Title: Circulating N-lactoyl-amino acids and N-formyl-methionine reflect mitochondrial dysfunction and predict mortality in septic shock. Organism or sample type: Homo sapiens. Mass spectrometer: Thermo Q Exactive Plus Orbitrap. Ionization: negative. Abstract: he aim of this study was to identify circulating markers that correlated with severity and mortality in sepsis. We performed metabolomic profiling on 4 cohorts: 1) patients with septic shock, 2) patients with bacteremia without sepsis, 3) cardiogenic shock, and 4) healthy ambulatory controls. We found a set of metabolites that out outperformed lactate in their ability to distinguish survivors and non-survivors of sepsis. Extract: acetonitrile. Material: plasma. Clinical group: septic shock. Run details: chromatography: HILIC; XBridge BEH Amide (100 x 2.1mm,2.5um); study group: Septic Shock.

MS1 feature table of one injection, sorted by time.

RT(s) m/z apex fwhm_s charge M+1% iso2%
434 733.699 3.8e4 10 2 90 -
434 221.060 3.3e4 24 - - -
435 368.059 8.3e4 13 - - -
435 273.891 2.9e4 62 - - -
435 493.179 2.4e4 13 - - -
437 203.068 6.1e4 44 - - -
437 160.025 2.9e4 39 - - -
437 352.946 2.6e4 55 - - -
439 404.095 4.4e4 6 - - -
439 295.005 4.0e4 59 - - -
439 190.018 3.1e4 60 - - -
440 270.943 3.9e4 63 - - -
440 135.971 2.6e4 122 - - -
441 213.002 5.1e4 74 - - -
441 425.081 3.6e4 10 - - -
441 384.951 2.4e4 48 - - -
443 246.981 2.2e5 65 - - -
443 286.974 7.6e4 56 - - -
443 302.948 4.9e4 51 - - -
443 191.110 4.2e4 13 - - -
443 446.964 4.1e4 49 - - -
443 278.987 2.8e4 60 - - -
443 332.961 2.6e4 61 - - -
444 238.901 2.3e4 42 - - -
445 100.986 2.2e5 283 - - -
445 180.952 4.3e4 64 - - -
445 82.954 3.5e4 68 - - -
445 220.887 2.6e4 181 - - -
446 204.971 1.6e5 65 - - -
446 262.955 9.4e4 61 - - -
446 165.040 8.6e4 178 - - -
446 455.007 8.3e4 68 - - -
446 164.978 3.9e4 68 - - -
446 204.913 3.2e4 61 - - -
446 410.987 3.1e4 56 - - -
448 116.929 5.4e5 27 - - -
448 433.026 7.2e4 51 - - -
448 274.141 4.1e4 8 - - -
448 260.125 3.2e4 8 - - -
448 286.917 2.6e4 41 - - -
